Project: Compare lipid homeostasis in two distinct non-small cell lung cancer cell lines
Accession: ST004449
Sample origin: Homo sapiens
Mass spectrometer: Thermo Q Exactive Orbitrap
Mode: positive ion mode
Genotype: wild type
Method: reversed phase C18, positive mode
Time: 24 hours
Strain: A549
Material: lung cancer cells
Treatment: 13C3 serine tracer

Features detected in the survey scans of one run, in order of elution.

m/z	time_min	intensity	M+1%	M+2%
565.555	15.39	2.2e6	36	12
583.565	15.39	8.6e5	40	-
949.795	15.39	6.8e5	-	-
930.851	15.39	5.7e5	-	-
1023.301	15.39	2.5e5	89	-
1022.301	15.39	2.3e5	-	-
946.726	15.39	2.0e5	-	-
700.649	15.40	1.9e6	38	8
716.633	15.40	1.5e6	55	27
660.656	15.40	1.4e6	48	16
656.582	15.40	1.4e6	43	-
313.273	15.40	8.1e5	21	-
659.652	15.40	6.5e5	-	-
698.641	15.40	6.4e5	-	-
658.649	15.40	6.1e5	-	-
830.663	15.42	2.2e6	70	-
854.652	15.42	1.1e6	42	11
678.666	15.42	8.5e5	47	-
699.647	15.42	8.3e5	-	-
852.645	15.42	6.9e5	62	-
661.537	15.42	4.6e5	57	-
549.464	15.42	4.3e5	-	-
876.631	15.42	3.9e5	34	-
677.664	15.42	2.9e5	-	-
689.643	15.42	2.3e5	-	-
868.677	15.43	8.1e5	52	-
676.662	15.43	2.9e5	-	-
874.625	15.43	2.8e5	63	-
1445.939	15.43	2.1e5	-	-
273.257	15.43	2.0e5	-	-
561.560	15.45	4.4e5	44	-
931.855	15.45	3.8e5	-	-
697.589	15.45	3.2e5	-	-
687.547	15.46	1.5e6	47	17
573.488	15.46	6.8e5	41	-
383.315	15.46	2.2e5	-	-
936.805	15.46	2.1e5	-	-
583.542	15.46	2.0e5	-	-
1399.965	15.48	9.1e5	99	42
576.506	15.48	3.0e5	-	-
1416.991	15.48	2.5e5	98	-
936.531	15.48	2.3e5	-	-
1421.946	15.49	9.7e5	95	44
856.679	15.49	8.6e5	62	83
881.520	15.49	6.7e5	78	49
1443.928	15.49	3.3e5	83	-
625.575	15.51	5.3e5	58	-
935.529	15.51	2.3e5	-	-
1465.909	15.51	2.2e5	-	-
705.518	15.52	2.6e5	-	-
753.577	15.52	2.3e5	71	-
663.532	15.53	1.2e6	46	13
729.561	15.53	7.1e5	39	-
771.647	15.53	4.7e5	51	-
441.297	15.53	3.7e5	-	-
878.662	15.53	2.8e5	57	86
755.695	15.53	2.7e5	-	-
826.778	15.53	1.9e5	-	-
766.692	15.55	1.4e6	50	-
875.781	15.55	3.0e5	-	-
680.588	15.55	2.9e5	-	-
353.266	15.55	2.1e5	-	-
423.295	15.55	2.1e5	-	-
836.767	15.55	2.0e5	-	-
807.775	15.56	5.0e5	69	106
397.310	15.56	3.6e5	-	-
759.645	15.56	2.4e5	-	-
803.762	15.56	2.4e5	-	-
399.250	15.56	2.2e5	-	-
819.815	15.58	4.2e5	58	91
633.558	15.58	3.4e5	48	-
816.744	15.58	2.2e5	74	103
800.750	15.58	2.2e5	-	-
837.767	15.58	2.1e5	-	-
754.691	15.59	5.9e5	-	-
639.592	15.59	4.2e5	-	-
951.805	15.59	2.7e5	54	-
655.494	15.59	2.1e5	-	-
493.428	15.59	2.0e5	-	-
802.698	15.61	5.7e5	31	-
805.769	15.61	3.8e5	71	-
369.383	15.61	3.6e5	-	-
804.708	15.61	3.0e5	-	-
876.782	15.61	2.3e5	64	-
844.374	15.61	2.0e5	-	-
894.692	15.62	2.6e6	59	-
796.738	15.62	2.4e6	52	18
868.417	15.62	1.9e6	40	12
815.802	15.62	6.2e5	55	97
811.789	15.62	5.9e5	58	81
799.749	15.62	3.5e5	-	-
810.786	15.62	3.4e5	-	-
823.829	15.62	3.2e5	58	88
976.696	15.62	2.8e5	63	-
516.208	15.64	2.8e5	-	-
952.651	15.64	2.7e5	72	-
801.693	15.65	8.4e5	-	-
999.812	15.65	5.4e5	91	60
301.211	15.65	3.7e5	-	-
1005.771	15.65	2.5e5	54	-
877.725	15.65	2.4e5	-	-
990.782	15.65	2.1e5	-	-
814.738	15.65	2.1e5	-	-
827.843	15.65	2.0e5	-	-
946.784	15.65	2.0e5	-	-
357.146	15.66	4.3e5	-	-
329.242	15.66	3.9e5	-	-
935.801	15.66	2.3e5	-	-
804.764	15.66	2.1e5	-	-
1387.964	15.66	2.0e5	102	-
1004.767	15.68	2.2e5	-	-
704.690	15.68	2.1e5	-	-
411.246	15.68	2.0e5	-	-
433.298	15.69	3.1e5	-	-
726.696	15.69	1.9e5	-	-
647.458	15.71	1.2e6	44	11
845.745	15.71	3.3e5	-	-
654.667	15.72	1.9e6	42	10
920.708	15.72	1.9e6	58	-
665.569	15.72	1.4e6	-	-
676.648	15.72	9.5e5	47	-
653.664	15.72	6.0e5	-	-
633.581	15.72	5.8e5	46	-
652.660	15.72	5.7e5	-	-
675.645	15.72	3.4e5	-	-
1002.712	15.72	2.8e5	62	-
896.769	15.72	2.4e5	-	-
602.522	15.72	2.3e5	-	-
244.954	15.72	2.0e5	-	-
668.619	15.74	1.2e6	48	-
1447.963	15.74	6.8e5	96	53
880.678	15.74	3.8e5	70	103
339.289	15.74	1.9e5	-	-
674.578	15.75	5.6e5	-	-
978.666	15.75	2.2e5	79	-
1425.981	15.77	6.6e5	89	48
995.912	15.77	4.3e5	76	-
696.686	15.77	3.9e5	51	-
599.503	15.77	2.7e5	-	-
381.297	15.78	8.1e5	-	-
946.726	15.78	6.1e5	60	-
718.665	15.78	3.3e5	48	-
1469.945	15.78	2.8e5	79	-
905.799	15.81	2.9e5	66	-
678.667	15.81	2.8e5	-	-
908.812	15.81	1.9e5	-	-
679.585	15.84	4.7e5	-	-
839.712	15.85	2.6e5	58	-
1174.832	15.87	1.4e6	157	-
1178.327	15.87	7.8e5	39	25
666.665	15.87	6.6e5	36	-
647.653	15.87	4.7e5	-	-
835.758	15.87	4.0e5	-	-
920.312	15.87	2.3e5	-	-
921.313	15.87	2.2e5	-	-
922.310	15.87	2.2e5	-	-
1101.650	15.87	2.0e5	108	65
648.656	15.88	1.1e6	49	12
688.649	15.88	1.1e6	44	-
646.650	15.88	5.9e5	-	-
1178.824	15.88	5.0e5	42	-
687.633	15.88	4.8e5	-	-
699.587	15.88	4.3e5	53	-
371.218	15.88	4.0e5	-	-
411.326	15.88	3.3e5	-	-
955.832	15.88	3.0e5	57	48
664.661	15.88	2.9e5	-	-
694.634	15.90	4.5e5	47	-
549.488	15.90	4.1e5	36	-
1397.948	15.91	4.5e5	72	39
1375.965	15.91	3.7e5	93	51
922.726	15.93	1.9e6	58	-
1174.332	15.93	6.0e5	-	-
944.709	15.93	5.1e5	61	-
814.667	15.93	2.2e5	-	-
1413.983	15.93	1.9e5	-	-
659.601	15.94	2.0e5	-	-
973.795	15.97	4.5e5	73	-
857.755	15.97	2.2e5	-	-
978.753	15.99	2.4e5	73	-
979.818	15.99	2.2e5	60	91
925.743	16.00	2.2e5	-	-
754.692	16.01	5.4e5	-	-
860.711	16.01	3.0e5	63	-
867.782	16.03	4.3e5	-	-
880.829	16.03	2.4e5	-	-
657.601	16.04	4.5e5	-	-
948.742	16.04	3.0e5	60	-
863.776	16.04	2.7e5	-	-
549.560	16.06	2.1e5	-	-
853.797	16.07	1.5e6	67	-
870.853	16.07	5.5e5	-	-
864.773	16.07	4.2e5	82	-
859.756	16.07	3.6e5	-	-
872.803	16.07	3.1e5	-	-
1473.982	16.07	3.0e5	84	47
876.814	16.07	2.9e5	-	-
759.645	16.07	2.2e5	-	-
1468.930	16.09	3.5e5	-	-
876.873	16.09	3.0e5	-	-
819.531	16.09	2.1e5	-	-
2019.541	16.09	2.0e5	-	-
615.498	16.09	2.0e5	-	-
861.823	16.10	1.2e6	83	-
1419.007	16.10	4.3e5	75	46
1423.962	16.12	1.8e6	86	40
878.821	16.12	3.1e5	-	-
547.472	16.12	2.3e5	-	-
1401.981	16.13	1.7e6	81	43
863.829	16.13	1.5e6	58	76
850.786	16.13	1.5e6	-	-
867.843	16.13	9.2e5	69	83
860.819	16.13	8.3e5	-	-
871.856	16.13	7.2e5	68	94
858.753	16.13	6.3e5	-	-
868.785	16.13	5.9e5	60	-
1445.944	16.13	5.8e5	83	-
866.779	16.13	5.7e5	-	-
875.870	16.13	5.3e5	-	-
877.876	16.13	3.7e5	57	56
1467.927	16.13	3.4e5	-	-
860.761	16.13	2.8e5	65	-
859.816	16.15	9.0e5	-	-
855.803	16.15	6.3e5	79	89
858.813	16.15	5.9e5	-	-
852.797	16.16	6.6e5	-	-
874.809	16.16	3.2e5	57	-
716.621	16.16	2.4e5	-	-
873.807	16.16	2.2e5	-	-
855.742	16.17	5.8e5	50	-
870.792	16.17	4.9e5	68	-
862.763	16.17	2.0e5	-	-
879.825	16.19	2.1e5	-	-
877.818	16.19	2.0e5	-	-
937.795	16.20	3.0e5	72	-
283.069	16.20	2.8e5	-	-
385.346	16.20	2.2e5	-	-
834.755	16.22	7.2e5	-	-
367.335	16.22	3.1e5	-	-
1250.137	16.22	2.5e5	93	-
795.475	16.23	2.8e5	-	-
886.725	16.25	6.0e5	64	-
1473.404	16.25	2.4e5	-	-
641.527	16.26	1.0e6	42	-
932.761	16.26	3.6e5	61	-
762.697	16.26	2.0e5	-	-
829.802	16.28	8.1e5	54	-
939.851	16.28	3.9e5	-	-
740.713	16.28	2.8e5	54	-
1097.321	16.28	2.7e5	82	-
1096.320	16.28	2.3e5	-	-
929.817	16.29	4.9e5	-	-
935.840	16.29	4.0e5	77	-
932.824	16.29	2.4e5	-	-
934.774	16.29	2.3e5	-	-
667.573	16.31	2.2e5	-	-
1007.842	16.31	2.0e5	85	-
912.738	16.32	2.5e5	-	-
941.857	16.32	2.5e5	59	-
937.845	16.33	4.2e5	65	-
934.831	16.33	3.0e5	-	-
700.605	16.33	2.6e5	-	-
940.853	16.33	2.5e5	-	-
1002.822	16.33	2.3e5	-	-
940.793	16.33	2.1e5	-	-
710.702	16.33	2.1e5	-	-
725.605	16.35	3.0e5	-	-
986.914	16.35	2.8e5	76	-
832.728	16.35	2.6e5	-	-
942.799	16.35	2.3e5	-	-
847.779	16.35	2.2e5	-	-
1009.845	16.35	2.1e5	74	78
797.663	16.36	5.2e5	50	-
770.677	16.36	4.4e5	-	-
928.811	16.36	4.4e5	-	-
840.815	16.38	6.9e5	-	-
842.821	16.38	6.1e5	-	-
1445.023	16.38	5.0e5	86	45
849.845	16.38	3.0e5	-	-
1427.996	16.39	2.4e6	84	40
601.519	16.39	2.2e6	43	-
1449.978	16.39	2.2e6	96	46
723.598	16.39	1.8e6	45	-
833.791	16.39	1.5e6	-	-
837.805	16.39	1.3e6	57	-
792.707	16.39	1.3e6	55	22
1471.968	16.39	6.8e5	90	50
836.738	16.39	4.7e5	69	-
1493.942	16.39	4.6e5	96	48
727.565	16.39	4.0e5	58	-
749.548	16.39	3.6e5	52	-
975.810	16.39	3.6e5	-	-
716.634	16.41	1.7e6	54	40
830.721	16.41	5.8e5	-	-
737.564	16.41	5.0e5	48	-
828.774	16.41	4.7e5	-	-
841.759	16.41	3.6e5	-	-
771.679	16.41	2.0e5	-	-
1551.901	16.41	1.9e5	98	67
841.818	16.42	9.8e5	-	-
832.788	16.42	9.3e5	-	-
617.527	16.42	7.2e5	47	-
830.780	16.42	6.2e5	-	-
833.733	16.42	2.2e5	-	-
838.748	16.44	5.8e5	60	95
842.760	16.44	4.7e5	58	102
847.838	16.44	4.3e5	59	-
846.776	16.44	3.7e5	-	-
573.488	16.44	3.6e5	38	-
834.731	16.44	2.6e5	-	-
835.797	16.45	1.4e6	62	-
825.765	16.45	1.2e6	65	46
839.813	16.45	1.1e6	-	-
834.793	16.45	1.0e6	-	-
843.825	16.45	8.1e5	71	80
831.726	16.45	3.5e5	-	-
835.733	16.45	2.4e5	-	-
659.574	16.47	1.6e6	50	14
831.784	16.47	1.2e6	-	-
772.687	16.47	2.0e5	-	-
829.721	16.47	1.9e5	-	-
883.805	16.47	1.9e5	71	-
829.776	16.48	6.8e5	-	-
661.668	16.50	6.7e5	-	-
678.675	16.50	4.9e5	-	-
667.543	16.50	2.5e5	-	-
662.671	16.51	2.0e6	44	13
702.664	16.51	1.6e6	45	13
680.682	16.51	1.2e6	43	13
700.656	16.51	8.1e5	-	-
660.664	16.51	7.9e5	-	-
701.660	16.51	6.3e5	-	-
679.679	16.51	3.6e5	-	-
898.782	16.51	3.2e5	-	-
896.769	16.54	2.8e5	-	-
661.554	16.55	5.6e5	50	-
919.848	16.55	5.1e5	52	57
918.844	16.55	3.7e5	-	-
922.792	16.55	3.5e5	66	94
919.787	16.55	2.3e5	-	-
899.781	16.57	1.4e6	61	46
905.801	16.57	1.1e6	76	-
914.770	16.57	6.3e5	-	-
904.737	16.57	6.0e5	-	-
913.767	16.57	4.6e5	-	-
906.745	16.57	2.9e5	-	-
636.665	16.57	2.9e5	52	-
921.793	16.57	2.0e5	-	-
858.695	16.58	7.3e5	71	104
911.821	16.60	1.0e6	61	80
915.835	16.60	6.9e5	61	81
908.752	16.60	3.0e5	85	-
907.807	16.61	1.3e6	69	95
912.763	16.61	5.5e5	-	-
916.776	16.61	4.5e5	59	72
902.792	16.61	4.3e5	-	-
920.790	16.61	2.8e5	-	-
903.796	16.63	6.3e5	91	-
584.561	16.63	5.4e5	38	-
589.517	16.63	5.4e5	39	-
910.756	16.63	4.4e5	73	-
905.741	16.63	3.7e5	-	-
1437.978	16.63	2.6e5	106	51
880.677	16.63	2.4e5	55	83
907.748	16.63	1.9e5	-	-
897.713	16.64	4.4e5	-	-
915.773	16.64	3.9e5	-	-
689.568	16.66	3.8e5	49	-
684.613	16.67	1.2e6	-	-
1415.997	16.67	2.8e5	92	-
896.709	16.68	8.2e5	-	-
1471.038	16.70	2.1e5	-	-
1497.975	16.73	3.3e5	90	54
1475.994	16.74	9.7e5	88	49
1454.012	16.74	8.4e5	101	53
1519.959	16.74	2.0e5	91	65
976.815	16.76	2.6e5	-	-
716.617	16.77	1.0e6	50	16
949.796	16.77	2.1e5	-	-
635.597	16.79	4.0e5	39	-
838.785	16.79	2.1e5	-	-
758.641	16.79	2.0e5	61	-
721.573	16.80	7.7e5	51	-
999.812	16.80	7.4e5	70	59
479.482	16.80	4.9e5	-	-
675.589	16.80	4.2e5	50	-
670.634	16.80	3.9e5	41	-
713.563	16.82	3.1e5	49	-
1004.769	16.82	2.9e5	77	66
1472.405	16.82	2.7e5	103	-
697.589	16.83	2.3e6	50	25
627.534	16.83	2.3e5	-	-
694.641	16.85	2.4e5	-	-
692.634	16.86	9.8e5	-	-
995.331	16.86	2.1e5	84	-
922.724	16.90	1.3e6	68	-
693.637	16.90	5.1e5	-	-
830.419	16.93	1.3e6	45	20
1403.996	16.93	8.3e5	81	46
896.449	16.93	5.1e5	46	-
